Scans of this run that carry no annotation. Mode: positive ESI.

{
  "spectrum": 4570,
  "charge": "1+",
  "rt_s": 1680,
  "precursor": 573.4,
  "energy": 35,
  "peak_list": [[341.2,12],[407.2,4],[421.1,7],[437.2,100],[438.2,13],[513.2,4],[527.4,5],[528.1,74],[531.3,5],[555.1,7]]
}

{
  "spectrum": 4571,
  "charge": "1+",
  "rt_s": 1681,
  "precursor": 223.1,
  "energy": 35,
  "peak_list": [[183.0,11],[207.2,7],[208.1,100],[209.2,1],[210.1,10]]
}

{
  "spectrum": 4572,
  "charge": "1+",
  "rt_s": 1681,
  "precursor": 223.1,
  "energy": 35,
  "peak_list": [[183.2,1],[184.1,3],[207.1,3],[209.1,100],[211.0,11]]
}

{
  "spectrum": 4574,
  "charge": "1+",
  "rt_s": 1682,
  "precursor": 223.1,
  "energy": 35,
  "peak_list": [[183.1,2],[207.1,100],[208.1,20],[209.1,9],[210.1,2]]
}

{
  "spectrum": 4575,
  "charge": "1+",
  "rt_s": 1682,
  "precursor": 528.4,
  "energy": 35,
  "peak_list": [[323.3,2],[341.2,100],[355.3,2]]
}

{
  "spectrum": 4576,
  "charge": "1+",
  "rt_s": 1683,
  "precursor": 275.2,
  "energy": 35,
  "peak_list": [[85.0,3],[99.0,1],[103.1,3],[126.9,10],[131.0,30],[149.1,100],[257.0,14]]
}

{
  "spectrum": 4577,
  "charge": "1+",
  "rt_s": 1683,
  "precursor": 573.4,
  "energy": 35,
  "peak_list": [[341.3,10],[395.2,3],[421.3,14],[422.1,3],[437.1,100],[438.1,23],[527.3,9],[528.2,47],[532.3,4],[555.0,12]]
}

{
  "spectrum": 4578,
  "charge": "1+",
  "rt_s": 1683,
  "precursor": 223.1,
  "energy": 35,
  "peak_list": [[183.0,10],[200.9,1],[207.0,6],[208.1,100],[209.2,1],[210.0,9]]
}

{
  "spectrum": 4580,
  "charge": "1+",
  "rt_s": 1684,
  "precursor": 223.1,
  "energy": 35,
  "peak_list": [[183.1,2],[207.1,100],[208.1,17],[209.0,10],[210.0,2]]
}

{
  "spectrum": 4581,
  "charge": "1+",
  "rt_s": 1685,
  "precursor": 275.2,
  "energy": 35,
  "peak_list": [[85.0,2],[99.2,2],[103.1,3],[126.4,3],[127.0,7],[131.0,31],[149.1,100],[257.1,13]]
}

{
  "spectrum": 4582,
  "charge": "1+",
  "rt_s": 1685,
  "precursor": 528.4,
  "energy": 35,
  "peak_list": [[323.2,2],[341.4,100],[355.2,4],[372.5,1],[468.2,1],[486.9,2],[490.1,1],[492.1,1],[510.2,3]]
}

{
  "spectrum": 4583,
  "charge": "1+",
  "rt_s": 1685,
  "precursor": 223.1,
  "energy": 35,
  "peak_list": [[183.1,11],[207.1,7],[208.1,100],[209.1,1],[210.1,10]]
}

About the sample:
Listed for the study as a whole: Physcomitrium patens, blank sample
Mass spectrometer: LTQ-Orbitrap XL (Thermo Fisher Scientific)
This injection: tissue: gametophore; strain: Gransden; organism: Physcomitrium patens
Study: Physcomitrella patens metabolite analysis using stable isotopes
